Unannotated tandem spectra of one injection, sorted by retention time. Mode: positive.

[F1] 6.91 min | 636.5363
mz 82.0656 intensity 48
mz 236.2372 intensity 54
mz 250.2530 intensity 297
mz 252.2688 intensity 81
mz 264.2689 intensity 999
mz 282.2793 intensity 114
mz 572.5377 intensity 339
mz 636.5365 intensity 977

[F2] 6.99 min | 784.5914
mz 90.9776 intensity 28
mz 164.9210 intensity 203
mz 232.9087 intensity 122
mz 264.2695 intensity 62
mz 309.6982 intensity 30
mz 309.7290 intensity 47
mz 309.7582 intensity 38
mz 502.3366 intensity 111
mz 560.9649 intensity 25
mz 784.5922 intensity 999

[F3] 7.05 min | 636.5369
mz 80.9488 intensity 24
mz 122.0583 intensity 30
mz 250.2529 intensity 137
mz 252.2689 intensity 34
mz 264.2688 intensity 388
mz 282.2798 intensity 51
mz 306.2793 intensity 26
mz 404.3520 intensity 32
mz 572.5385 intensity 387
mz 636.5367 intensity 999

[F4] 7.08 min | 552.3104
mz 60.0452 intensity 102
mz 142.9388 intensity 999
mz 264.2690 intensity 104
mz 278.2845 intensity 63
mz 282.2795 intensity 54
mz 296.2950 intensity 51
mz 300.2901 intensity 67

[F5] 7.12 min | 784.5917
mz 90.9772 intensity 138
mz 142.9388 intensity 159
mz 158.9647 intensity 83
mz 164.9208 intensity 999
mz 218.1539 intensity 560
mz 219.1582 intensity 177
mz 232.9080 intensity 507
mz 264.2681 intensity 316
mz 300.8959 intensity 91
mz 784.5931 intensity 894

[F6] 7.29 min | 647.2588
mz 142.9387 intensity 226
mz 164.9207 intensity 999
mz 232.9081 intensity 382

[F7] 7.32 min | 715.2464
mz 142.9388 intensity 137
mz 164.9208 intensity 999
mz 232.9082 intensity 507
mz 300.8955 intensity 65

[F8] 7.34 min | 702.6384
mz 90.9772 intensity 170
mz 158.9642 intensity 223
mz 226.9517 intensity 478
mz 310.9228 intensity 20
mz 362.9294 intensity 56
mz 430.9122 intensity 22
mz 702.6378 intensity 999

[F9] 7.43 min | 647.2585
mz 142.9387 intensity 228
mz 164.9207 intensity 999
mz 232.9081 intensity 396

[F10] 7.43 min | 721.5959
mz 106.0659 intensity 41
mz 115.0370 intensity 210
mz 120.0571 intensity 29
mz 123.0425 intensity 32
mz 142.9391 intensity 100
mz 164.9217 intensity 77
mz 353.2673 intensity 130
mz 381.2998 intensity 83
mz 564.7990 intensity 27
mz 721.5957 intensity 999

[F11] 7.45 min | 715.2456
mz 142.9387 intensity 171
mz 164.9207 intensity 999
mz 232.9080 intensity 515
mz 300.8952 intensity 71

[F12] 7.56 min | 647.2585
mz 142.9388 intensity 219
mz 164.9207 intensity 999
mz 232.9082 intensity 377

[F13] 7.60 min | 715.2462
mz 142.9387 intensity 155
mz 164.9208 intensity 999
mz 232.9081 intensity 542
mz 300.8954 intensity 79

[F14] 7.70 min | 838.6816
mz 86.8733 intensity 135
mz 90.9773 intensity 491
mz 104.1078 intensity 159
mz 140.0181 intensity 134
mz 158.9642 intensity 524
mz 203.0527 intensity 451
mz 226.9512 intensity 999
mz 231.9970 intensity 136
mz 355.0403 intensity 136
mz 502.3320 intensity 174

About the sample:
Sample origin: Mus musculus
Instrument: Q Exactive
Sample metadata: treatment: no spike-in; material: feces; genotype: ApoE knockout
Title: ApoE KO additional experiments with bile acids
Tags: Fecal, Mice, Bile acids
MassIVE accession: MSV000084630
